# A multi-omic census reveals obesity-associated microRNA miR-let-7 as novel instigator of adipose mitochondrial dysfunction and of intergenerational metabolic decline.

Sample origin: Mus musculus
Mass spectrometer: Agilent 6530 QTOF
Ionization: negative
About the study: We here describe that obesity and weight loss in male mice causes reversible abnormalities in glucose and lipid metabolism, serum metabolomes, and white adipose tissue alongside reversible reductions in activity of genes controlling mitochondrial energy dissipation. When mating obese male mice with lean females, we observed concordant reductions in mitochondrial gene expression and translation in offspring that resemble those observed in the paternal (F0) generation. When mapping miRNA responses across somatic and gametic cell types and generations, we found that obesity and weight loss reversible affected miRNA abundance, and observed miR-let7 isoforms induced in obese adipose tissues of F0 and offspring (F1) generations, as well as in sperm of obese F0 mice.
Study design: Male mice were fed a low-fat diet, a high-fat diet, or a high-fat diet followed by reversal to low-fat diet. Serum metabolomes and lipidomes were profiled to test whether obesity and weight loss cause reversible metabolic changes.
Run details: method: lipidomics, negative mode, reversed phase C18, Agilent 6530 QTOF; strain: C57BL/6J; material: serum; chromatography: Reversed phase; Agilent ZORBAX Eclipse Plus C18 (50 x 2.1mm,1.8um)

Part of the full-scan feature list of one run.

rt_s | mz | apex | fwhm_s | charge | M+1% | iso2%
365 | 1012.552 | 3.3e3 | 6 | 1 | 55 | 31
367 | 870.621 | 5.1e4 | 8 | 1 | 52 | 18
367 | 952.624 | 8.3e3 | 9 | 1 | 64 | 24
368 | 700.527 | 4.7e3 | 8 | - | - | -
368 | 473.397 | 4.5e4 | 12 | 1 | 36 | 8
369 | 561.449 | 4.3e3 | 6 | 1 | 40 | -
370 | 858.621 | 1.6e4 | 8 | 1 | 55 | 21
370 | 702.540 | 3.4e3 | 8 | 1 | 49 | -
371 | 843.657 | 6.8e3 | 17 | - | - | -
373 | 980.016 | 3.9e5 | 4 | 1 | 22 | 4
373 | 928.624 | 1.6e4 | 9 | 1 | 53 | 21
373 | 882.621 | 5.1e3 | 10 | - | - | -
373 | 805.985 | 4.5e3 | 4 | 1 | 21 | -
373 | 1647.990 | 3.4e3 | 3 | 1 | 44 | -
374 | 846.621 | 9.9e4 | 9 | 1 | 52 | 16
374 | 1010.628 | 6.0e3 | 10 | 1 | 67 | -
375 | 915.598 | 6.8e3 | 7 | 1 | 58 | 25
375 | 869.670 | 1.4e4 | 9 | - | - | -
376 | 870.650 | 1.1e4 | 8 | 1 | 51 | -
379 | 754.617 | 9.2e3 | 7 | 1 | 51 | -
379 | 814.639 | 8.9e3 | 7 | 1 | 45 | -
379 | 854.625 | 4.1e3 | 8 | 1 | 59 | 27
379 | 831.653 | 3.8e3 | 9 | 1 | 52 | -
380 | 487.376 | 8.5e3 | 8 | 1 | 38 | 14
382 | 561.449 | 5.1e3 | 6 | 1 | 45 | 24
383 | 858.653 | 3.9e3 | 3 | - | - | -
383 | 726.541 | 9.1e3 | 7 | 1 | 47 | -
383 | 857.670 | 6.4e3 | 8 | - | - | -
384 | 381.370 | 7.0e3 | 19 | - | - | -
384 | 774.542 | 5.5e4 | 7 | 1 | 50 | -
384 | 856.549 | 9.6e3 | 6 | 1 | 54 | -
384 | 744.553 | 6.6e3 | 7 | 1 | 54 | 17
385 | 840.654 | 1.3e4 | 6 | 1 | 51 | -
386 | 922.656 | 3.4e3 | 21 | 1 | 55 | 25
386 | 750.542 | 3.9e4 | 6 | 1 | 46 | -
386 | 780.632 | 1.4e4 | 7 | 1 | 51 | -
386 | 832.548 | 7.1e3 | 6 | 1 | 51 | -
386 | 833.551 | 3.9e3 | 7 | - | - | -
388 | 728.557 | 1.2e4 | 7 | 1 | 50 | 14
388 | 816.645 | 8.8e3 | 7 | 1 | 57 | -
389 | 776.557 | 5.1e4 | 8 | 1 | 50 | -
389 | 858.568 | 9.5e3 | 8 | 1 | 54 | -
390 | 624.554 | 5.4e3 | 7 | 1 | 50 | -
390 | 752.557 | 2.4e4 | 7 | 1 | 50 | -
390 | 834.562 | 5.5e3 | 7 | 1 | 47 | -
391 | 872.637 | 2.1e4 | 12 | 1 | 53 | 21
392 | 954.641 | 4.5e3 | 11 | 1 | 54 | -
392 | 621.471 | 6.6e3 | 15 | 1 | 45 | 13
394 | 842.669 | 2.1e4 | 7 | 1 | 55 | 20
394 | 920.639 | 5.4e3 | 10 | - | - | -
394 | 860.632 | 4.5e3 | 9 | 1 | 51 | 35
395 | 896.640 | 1.0e4 | 8 | 1 | 57 | -
397 | 1009.679 | 3.5e3 | 6 | 1 | 54 | -
397 | 581.427 | 3.1e3 | 6 | 1 | 37 | 38
398 | 845.673 | 4.1e4 | 7 | 1 | 57 | 18
398 | 605.475 | 2.6e4 | 6 | 1 | 44 | 11
398 | 778.573 | 9.5e3 | 8 | 1 | 46 | -
398 | 927.676 | 7.9e3 | 7 | 1 | 60 | 26
399 | 806.648 | 1.1e4 | 7 | 1 | 57 | 22
399 | 866.671 | 9.0e3 | 7 | 1 | 57 | 23
401 | 800.659 | 1.1e4 | 6 | 1 | 49 | 17
401 | 768.633 | 8.1e3 | 7 | 1 | 52 | 20
401 | 400.144 | 3.1e3 | 72 | - | - | -
402 | 828.659 | 7.4e3 | 8 | 1 | 52 | -
402 | 871.689 | 6.6e4 | 8 | 1 | 56 | 19
402 | 953.692 | 1.3e4 | 8 | 1 | 64 | 21
402 | 848.649 | 4.0e3 | 10 | - | - | -
403 | 1035.695 | 5.1e3 | 8 | 1 | 62 | 25
403 | 874.686 | 3.5e3 | 8 | 1 | 32 | -
403 | 1117.699 | 3.2e3 | 8 | 1 | 65 | 32
405 | 798.645 | 5.3e3 | 8 | 1 | 54 | -
405 | 854.670 | 5.0e3 | 6 | 1 | 59 | -
406 | 794.645 | 5.9e3 | 7 | 1 | 53 | 18
406 | 826.675 | 1.2e4 | 7 | 1 | 52 | -
409 | 830.667 | 6.1e3 | 7 | 1 | 62 | -
411 | 730.573 | 6.8e3 | 8 | 1 | 50 | 16
411 | 395.386 | 7.3e3 | 13 | 1 | 33 | -
414 | 874.663 | 5.9e3 | 14 | 1 | 50 | 24
415 | 695.530 | 4.2e3 | 8 | - | - | -
418 | 579.391 | 5.3e3 | 17 | - | - | -
419 | 1173.759 | 3.4e3 | 6 | 1 | 84 | -
420 | 924.674 | 1.9e4 | 7 | 1 | 57 | 21
420 | 902.690 | 4.0e3 | 7 | 1 | 62 | -
420 | 828.655 | 3.9e3 | 7 | 1 | 57 | -
420 | 782.649 | 7.7e4 | 7 | 1 | 51 | 15
420 | 842.670 | 6.5e4 | 7 | 1 | 52 | -
420 | 896.643 | 2.1e4 | 7 | 1 | 56 | -
420 | 859.688 | 1.1e4 | 9 | 1 | 54 | 20
420 | 864.652 | 3.9e3 | 6 | 1 | 56 | 29
420 | 943.641 | 3.1e3 | 5 | 1 | 49 | 24
421 | 818.626 | 2.4e4 | 7 | 1 | 51 | 45
421 | 814.675 | 4.5e3 | 8 | 1 | 54 | 19
422 | 942.647 | 4.3e3 | 5 | - | - | -
423 | 845.651 | 1.6e4 | 10 | 1 | 71 | 31
423 | 898.694 | 7.1e3 | 6 | - | - | -
424 | 922.658 | 1.4e4 | 7 | 1 | 59 | -
424 | 928.706 | 3.4e3 | 6 | 1 | 65 | -
424 | 844.658 | 2.0e4 | 12 | - | - | -
424 | 950.690 | 1.3e4 | 7 | 1 | 58 | 22
425 | 808.665 | 5.5e4 | 7 | 1 | 54 | 16
425 | 868.686 | 4.3e4 | 7 | 1 | 56 | 19
425 | 968.650 | 3.9e3 | 6 | 1 | 65 | 32
425 | 802.573 | 8.2e3 | 7 | 1 | 55 | -
425 | 899.698 | 3.8e3 | 8 | - | - | -
426 | 721.541 | 5.5e3 | 6 | 1 | 49 | -
428 | 778.573 | 7.1e3 | 7 | 1 | 52 | -
428 | 680.614 | 5.7e3 | 16 | 1 | 52 | -
428 | 756.589 | 4.7e3 | 7 | 1 | 58 | 17
430 | 804.589 | 1.1e4 | 8 | 1 | 54 | -
431 | 780.589 | 1.2e4 | 7 | 1 | 52 | -
431 | 653.588 | 5.8e3 | 8 | 1 | 65 | 43
433 | 652.586 | 1.3e4 | 8 | - | - | -
433 | 1175.776 | 1.1e4 | 9 | 1 | 84 | 38
434 | 628.541 | 3.5e3 | 9 | - | - | -
438 | 306.024 | 3.3e3 | 115 | - | - | -
439 | 732.576 | 4.2e3 | 14 | 1 | 44 | -
439 | 678.601 | 2.1e4 | 14 | 1 | 46 | -
439 | 654.567 | 6.3e3 | 13 | 1 | 52 | -
440 | 955.708 | 5.7e3 | 9 | 1 | 73 | -
440 | 873.704 | 2.3e4 | 8 | 1 | 54 | 19
440 | 938.689 | 4.5e3 | 8 | 1 | 63 | 25
441 | 856.687 | 1.5e4 | 8 | 1 | 55 | 21
441 | 910.660 | 5.1e3 | 8 | 1 | 63 | 24
441 | 697.542 | 3.9e3 | 7 | 1 | 42 | -
441 | 796.665 | 1.9e4 | 8 | 1 | 55 | 18
441 | 832.642 | 6.0e3 | 8 | 1 | 57 | 46
441 | 828.691 | 5.7e3 | 7 | 1 | 57 | 20
446 | 826.675 | 3.4e3 | 6 | - | - | -
446 | 656.560 | 3.4e3 | 15 | 1 | 48 | -
448 | 694.631 | 3.8e3 | 11 | - | - | -
449 | 752.600 | 6.6e3 | 7 | - | - | -
449 | 681.582 | 4.0e3 | 12 | - | - | -
449 | 674.583 | 6.4e3 | 7 | 1 | 51 | 45
450 | 698.627 | 1.7e4 | 7 | 1 | 51 | -
450 | 638.606 | 9.0e3 | 7 | 1 | 51 | 15
450 | 758.603 | 6.3e3 | 7 | 1 | 46 | -
450 | 753.603 | 3.3e3 | 7 | - | - | -
451 | 723.561 | 5.8e3 | 6 | - | - | -
451 | 644.590 | 3.5e3 | 5 | 1 | 51 | -
451 | 707.595 | 3.3e3 | 6 | - | - | -
452 | 704.616 | 1.8e4 | 7 | 1 | 51 | 16
452 | 680.584 | 6.8e3 | 7 | - | - | -
452 | 668.615 | 4.3e3 | 9 | - | - | -
453 | 642.557 | 4.5e3 | 7 | 1 | 51 | -
454 | 666.604 | 1.5e4 | 7 | 1 | 42 | -
454 | 724.643 | 2.2e4 | 7 | 1 | 49 | 16
454 | 664.621 | 1.2e4 | 7 | 1 | 47 | -
454 | 700.601 | 8.5e3 | 6 | 1 | 62 | 50
454 | 727.622 | 4.5e3 | 7 | 1 | 63 | -
455 | 778.615 | 1.0e4 | 6 | 1 | 46 | 16
455 | 248.958 | 6.3e3 | 96 | - | - | -
455 | 520.907 | 3.4e3 | 2 | - | - | -
457 | 669.587 | 3.4e3 | 9 | - | - | -
458 | 692.617 | 1.2e4 | 8 | 1 | 50 | -
459 | 952.705 | 8.1e3 | 7 | 1 | 67 | 26
459 | 970.667 | 3.5e3 | 7 | 1 | 82 | -
460 | 810.680 | 3.5e4 | 7 | 1 | 55 | 16
460 | 870.702 | 2.7e4 | 7 | 1 | 53 | 18
460 | 846.657 | 1.3e4 | 7 | 1 | 56 | 48
460 | 924.673 | 1.0e4 | 7 | 1 | 58 | 19
460 | 873.684 | 7.1e3 | 8 | 1 | 54 | 21
460 | 900.712 | 4.1e3 | 8 | 1 | 64 | 27
462 | 984.741 | 3.4e3 | 7 | 1 | 66 | -
468 | 766.617 | 5.2e3 | 7 | 1 | 50 | -
469 | 688.599 | 6.0e3 | 7 | 1 | 42 | 41
469 | 709.650 | 3.3e3 | 7 | - | - | -
470 | 712.643 | 1.8e4 | 7 | 1 | 48 | 16
470 | 652.622 | 1.1e4 | 7 | 1 | 45 | 13
471 | 529.460 | 3.1e5 | 8 | 1 | 37 | 7
472 | 666.602 | 6.5e3 | 7 | - | - | -
472 | 680.618 | 2.1e5 | 6 | 1 | 46 | -
472 | 620.596 | 2.4e4 | 6 | 1 | 47 | 13
472 | 711.626 | 4.4e3 | 11 | - | - | -
473 | 656.573 | 4.6e4 | 7 | 1 | 43 | 42
473 | 734.590 | 1.3e4 | 8 | 1 | 49 | -
473 | 667.605 | 3.2e3 | 8 | - | - | -
477 | 706.633 | 1.7e5 | 7 | 1 | 47 | 14
477 | 682.594 | 4.8e4 | 5 | 1 | 62 | 46
477 | 646.611 | 2.1e4 | 7 | 1 | 48 | 12
477 | 736.642 | 7.2e3 | 6 | 1 | 54 | -
477 | 709.614 | 2.1e4 | 7 | 1 | 57 | -
477 | 760.605 | 1.5e4 | 7 | 1 | 56 | 16
483 | 527.444 | 3.9e4 | 7 | 1 | 37 | -
485 | 658.585 | 3.6e3 | 7 | 1 | 52 | -
486 | 682.621 | 1.4e4 | 6 | 1 | 52 | -
488 | 709.629 | 4.4e3 | 3 | - | - | -
489 | 726.659 | 1.9e4 | 7 | 1 | 46 | 17
489 | 666.637 | 1.2e4 | 7 | 1 | 46 | -
489 | 702.614 | 7.2e3 | 7 | 1 | 47 | 45
489 | 780.631 | 7.2e3 | 8 | 1 | 49 | -
489 | 729.636 | 4.4e3 | 7 | 1 | 54 | 20
491 | 709.645 | 5.2e3 | 5 | - | - | -
491 | 752.674 | 3.8e3 | 9 | 1 | 59 | -
491 | 1012.773 | 3.6e3 | 8 | - | - | -
492 | 694.633 | 6.2e4 | 8 | 1 | 48 | 16
492 | 697.616 | 1.0e4 | 8 | 1 | 47 | 16
492 | 748.605 | 7.5e3 | 8 | - | - | -
493 | 670.588 | 1.9e4 | 8 | 1 | 45 | 41
493 | 634.611 | 8.2e3 | 8 | 1 | 47 | 14
493 | 724.644 | 3.9e3 | 10 | 1 | 51 | -
